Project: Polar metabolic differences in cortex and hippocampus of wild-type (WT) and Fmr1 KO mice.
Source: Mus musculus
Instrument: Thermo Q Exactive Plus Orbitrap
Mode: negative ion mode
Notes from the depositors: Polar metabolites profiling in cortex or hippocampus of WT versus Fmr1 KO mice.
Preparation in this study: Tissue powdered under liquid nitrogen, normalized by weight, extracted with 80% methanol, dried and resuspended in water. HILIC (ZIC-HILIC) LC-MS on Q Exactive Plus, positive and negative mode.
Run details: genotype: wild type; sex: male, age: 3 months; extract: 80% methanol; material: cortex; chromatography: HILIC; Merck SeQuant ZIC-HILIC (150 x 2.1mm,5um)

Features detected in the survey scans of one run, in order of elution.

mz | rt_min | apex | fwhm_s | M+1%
333.003 | 6.35 | 1.2e5 | 17 | 7
110.984 | 6.35 | 9.1e4 | 32 | -
146.972 | 6.35 | 8.1e4 | 23 | -
174.016 | 6.35 | 4.3e4 | 16 | -
476.108 | 6.35 | 1.1e5 | 16 | -
348.097 | 6.35 | 8.7e4 | 19 | 15
274.968 | 6.35 | 4.3e4 | 14 | -
346.082 | 6.37 | 8.0e4 | 24 | -
375.034 | 6.37 | 4.9e4 | 22 | -
202.968 | 6.37 | 4.2e4 | 20 | -
124.995 | 6.40 | 1.8e5 | 23 | -
298.957 | 6.40 | 6.3e4 | 16 | -
138.066 | 6.40 | 3.8e4 | 6 | -
109.039 | 6.42 | 3.2e5 | 12 | -
82.028 | 6.42 | 1.4e5 | 16 | -
207.003 | 6.42 | 8.7e4 | 28 | -
198.954 | 6.42 | 5.9e4 | 111 | -
350.109 | 6.42 | 1.3e5 | 38 | 19
286.189 | 6.42 | 4.8e4 | 23 | 11
222.098 | 6.44 | 3.1e5 | 31 | -
146.081 | 6.44 | 2.3e5 | 13 | -
78.958 | 6.44 | 1.6e5 | 10 | -
369.061 | 6.44 | 1.5e5 | 16 | 13
124.996 | 6.44 | 1.3e5 | 7 | -
152.995 | 6.44 | 4.9e4 | 35 | -
124.999 | 6.44 | 4.1e4 | 9 | -
378.053 | 6.44 | 3.9e4 | 34 | 41
124.986 | 6.47 | 1.5e5 | 7 | -
358.987 | 6.47 | 3.6e4 | 35 | -
153.030 | 6.49 | 1.7e5 | 20 | -
124.995 | 6.49 | 1.0e5 | 7 | -
429.092 | 6.49 | 4.9e4 | 14 | -
155.045 | 6.52 | 3.4e5 | 28 | -
277.025 | 6.52 | 1.3e5 | 10 | -
189.087 | 6.52 | 8.1e4 | 43 | -
77.968 | 6.52 | 6.9e4 | 134 | -
96.008 | 6.52 | 3.6e4 | 63 | -
251.067 | 6.52 | 1.8e5 | 16 | -
359.077 | 6.52 | 9.0e4 | 15 | -
258.182 | 6.54 | 7.5e4 | 22 | -
265.044 | 6.54 | 5.9e4 | 15 | -
119.024 | 6.54 | 4.4e4 | 17 | -
250.072 | 6.57 | 9.2e4 | 17 | 15
85.028 | 6.59 | 1.7e5 | 48 | -
233.078 | 6.59 | 1.1e5 | 17 | -
195.044 | 6.59 | 8.1e4 | 23 | -
161.008 | 6.59 | 7.4e4 | 45 | -
128.071 | 6.59 | 6.4e4 | 16 | -
273.109 | 6.59 | 4.9e4 | 22 | 8
784.151 | 6.61 | 3.0e5 | 32 | 34
114.055 | 6.61 | 2.3e5 | 7 | -
190.071 | 6.61 | 1.1e5 | 16 | -
391.572 | 6.61 | 1.0e5 | 29 | -
107.024 | 6.61 | 7.0e4 | 7 | -
125.035 | 6.61 | 4.8e4 | 9 | -
114.018 | 6.61 | 4.7e4 | 25 | -
194.939 | 6.61 | 4.7e4 | 27 | -
336.899 | 6.61 | 4.6e4 | 48 | -
173.046 | 6.61 | 4.1e4 | 10 | -
135.055 | 6.61 | 4.1e4 | 7 | -
137.060 | 6.61 | 4.0e4 | 105 | -
122.966 | 6.61 | 3.9e4 | 38 | -
806.133 | 6.61 | 3.7e4 | 13 | -
95.979 | 6.64 | 1.4e5 | 174 | -
131.035 | 6.64 | 1.3e5 | 7 | -
360.088 | 6.64 | 6.7e4 | 24 | -
258.921 | 6.64 | 5.8e4 | 55 | -
124.050 | 6.64 | 5.5e4 | 7 | -
174.059 | 6.64 | 5.0e4 | 14 | -
142.998 | 6.66 | 2.7e5 | 13 | -
108.019 | 6.66 | 1.7e5 | 22 | -
116.927 | 6.66 | 6.2e4 | 45 | -
392.073 | 6.66 | 4.6e4 | 20 | 41
325.042 | 6.66 | 4.3e4 | 12 | -
256.059 | 6.66 | 4.2e4 | 22 | -
204.913 | 6.66 | 4.2e4 | 26 | -
194.905 | 6.66 | 4.0e4 | 40 | -
159.029 | 6.69 | 3.7e5 | 17 | 10
455.098 | 6.69 | 1.2e5 | 28 | -
213.000 | 6.69 | 3.9e4 | 20 | -
147.029 | 6.71 | 2.2e5 | 16 | -
117.018 | 6.71 | 1.8e5 | 142 | -
152.022 | 6.71 | 9.9e4 | 19 | -
308.099 | 6.71 | 4.9e4 | 26 | -
188.939 | 6.71 | 4.0e4 | 23 | -
279.099 | 6.73 | 5.6e4 | 23 | -
225.099 | 6.73 | 4.9e4 | 13 | -
456.101 | 6.74 | 5.1e4 | 17 | 24
78.965 | 6.76 | 5.2e4 | 135 | -
174.954 | 6.76 | 4.6e4 | 55 | -
100.984 | 6.81 | 4.2e4 | 74 | -
283.081 | 6.81 | 4.1e4 | 19 | -
89.026 | 6.81 | 3.8e4 | 7 | -
304.067 | 6.83 | 1.6e5 | 17 | 12
117.054 | 6.83 | 5.5e4 | 20 | -
587.159 | 6.83 | 4.6e4 | 7 | 16
145.051 | 6.85 | 3.4e5 | 6 | -
132.056 | 6.85 | 3.2e5 | 6 | -
131.035 | 6.85 | 1.9e5 | 4 | -
91.029 | 6.85 | 1.8e5 | 6 | -
121.051 | 6.85 | 1.8e5 | 6 | -
148.051 | 6.85 | 1.7e5 | 6 | -
157.051 | 6.85 | 1.6e5 | 6 | -
136.051 | 6.85 | 1.6e5 | 6 | -
171.066 | 6.85 | 1.4e5 | 6 | -
130.040 | 6.85 | 1.4e5 | 6 | -
118.040 | 6.85 | 1.4e5 | 4 | -
134.035 | 6.85 | 1.3e5 | 6 | -
92.024 | 6.85 | 1.3e5 | 6 | -
294.993 | 6.85 | 1.1e5 | 29 | -
150.066 | 6.85 | 1.1e5 | 6 | -
147.066 | 6.85 | 1.0e5 | 6 | -
186.078 | 6.85 | 1.0e5 | 6 | -
189.076 | 6.85 | 1.0e5 | 33 | -
150.041 | 6.85 | 8.7e4 | 17 | -
162.066 | 6.85 | 8.4e4 | 6 | -
124.050 | 6.85 | 8.1e4 | 4 | -
565.177 | 6.85 | 6.7e4 | 14 | 33
110.035 | 6.85 | 6.6e4 | 6 | -
93.008 | 6.85 | 5.9e4 | 4 | -
146.071 | 6.85 | 5.6e4 | 4 | -
144.056 | 6.85 | 5.5e4 | 4 | -
137.000 | 6.85 | 5.0e4 | 16 | -
137.035 | 6.85 | 4.9e4 | 13 | -
225.089 | 6.85 | 4.5e4 | 3 | -
198.078 | 6.85 | 3.9e4 | 6 | -
372.971 | 6.86 | 6.9e4 | 31 | -
571.131 | 6.86 | 3.7e4 | 29 | 20
121.028 | 6.88 | 3.3e5 | 141 | -
187.108 | 6.88 | 7.8e4 | 17 | -
192.022 | 6.88 | 7.7e4 | 43 | -
154.946 | 6.90 | 3.0e5 | 52 | -
254.015 | 6.91 | 2.0e5 | 45 | -
267.074 | 6.91 | 1.4e5 | 3 | -
88.039 | 6.93 | 2.2e5 | 38 | -
196.074 | 6.93 | 9.9e4 | 23 | -
145.061 | 6.93 | 8.5e4 | 30 | -
170.081 | 6.93 | 4.2e4 | 19 | -
347.026 | 6.93 | 8.4e4 | 43 | -
168.077 | 6.95 | 9.9e4 | 14 | -
485.141 | 6.95 | 7.8e4 | 12 | 24
219.098 | 6.95 | 7.6e4 | 36 | -
433.194 | 6.95 | 4.8e4 | 26 | 27
111.008 | 6.97 | 2.6e5 | 35 | -
232.924 | 6.97 | 1.0e5 | 31 | -
130.022 | 6.97 | 9.8e4 | 55 | -
173.957 | 6.97 | 6.4e4 | 48 | -
140.985 | 6.97 | 5.8e4 | 42 | -
203.051 | 6.97 | 4.2e4 | 16 | -
216.087 | 7.00 | 2.5e5 | 23 | -
179.055 | 7.00 | 1.7e5 | 22 | -
300.040 | 7.00 | 7.2e4 | 29 | -
278.088 | 7.00 | 6.4e4 | 18 | 23
236.005 | 7.00 | 6.1e4 | 46 | -
140.071 | 7.00 | 5.7e4 | 78 | -
421.079 | 7.00 | 4.7e4 | 14 | -
175.115 | 7.00 | 4.3e4 | 134 | -
228.099 | 7.00 | 4.1e4 | 17 | -
259.130 | 7.00 | 9.5e4 | 24 | -
145.051 | 7.02 | 2.6e5 | 7 | -
131.035 | 7.02 | 1.9e5 | 6 | -
118.040 | 7.02 | 1.4e5 | 6 | -
391.155 | 7.02 | 1.1e5 | 16 | 12
302.055 | 7.02 | 9.3e4 | 14 | -
242.041 | 7.02 | 8.3e4 | 18 | 18
217.119 | 7.02 | 5.9e4 | 16 | -
93.008 | 7.02 | 5.8e4 | 14 | -
187.061 | 7.02 | 5.5e4 | 13 | -
154.061 | 7.02 | 3.8e4 | 4 | -
405.105 | 7.03 | 9.7e4 | 13 | 17
163.039 | 7.05 | 1.3e5 | 16 | -
401.157 | 7.05 | 8.5e4 | 17 | 28
372.225 | 7.05 | 6.5e4 | 18 | -
208.993 | 7.05 | 3.7e4 | 12 | -
354.032 | 7.05 | 3.4e5 | 14 | 14
403.556 | 7.05 | 1.2e5 | 26 | 8
399.097 | 7.05 | 1.1e5 | 13 | 23
147.029 | 7.07 | 3.6e5 | 30 | -
105.018 | 7.07 | 3.6e5 | 19 | -
149.044 | 7.07 | 2.3e5 | 19 | -
225.055 | 7.07 | 1.7e5 | 23 | -
354.083 | 7.07 | 1.5e5 | 15 | -
122.975 | 7.07 | 1.4e5 | 71 | -
138.022 | 7.07 | 8.1e4 | 14 | -
808.120 | 7.07 | 7.0e4 | 39 | -
218.022 | 7.07 | 6.6e4 | 17 | -
429.152 | 7.07 | 6.3e4 | 40 | -
119.049 | 7.07 | 6.1e4 | 17 | -
544.229 | 7.07 | 6.0e4 | 13 | -
216.098 | 7.07 | 5.7e4 | 20 | -
265.074 | 7.07 | 5.6e4 | 11 | -
272.089 | 7.07 | 5.1e4 | 23 | -
174.012 | 7.07 | 4.6e4 | 32 | -
297.047 | 7.07 | 4.1e4 | 14 | -
372.094 | 7.07 | 6.9e4 | 17 | 22
196.028 | 7.09 | 1.8e5 | 30 | -
166.017 | 7.09 | 9.0e4 | 32 | -
351.074 | 7.09 | 8.2e4 | 14 | 11
333.012 | 7.09 | 7.9e4 | 14 | 17
404.057 | 7.09 | 5.4e4 | 13 | -
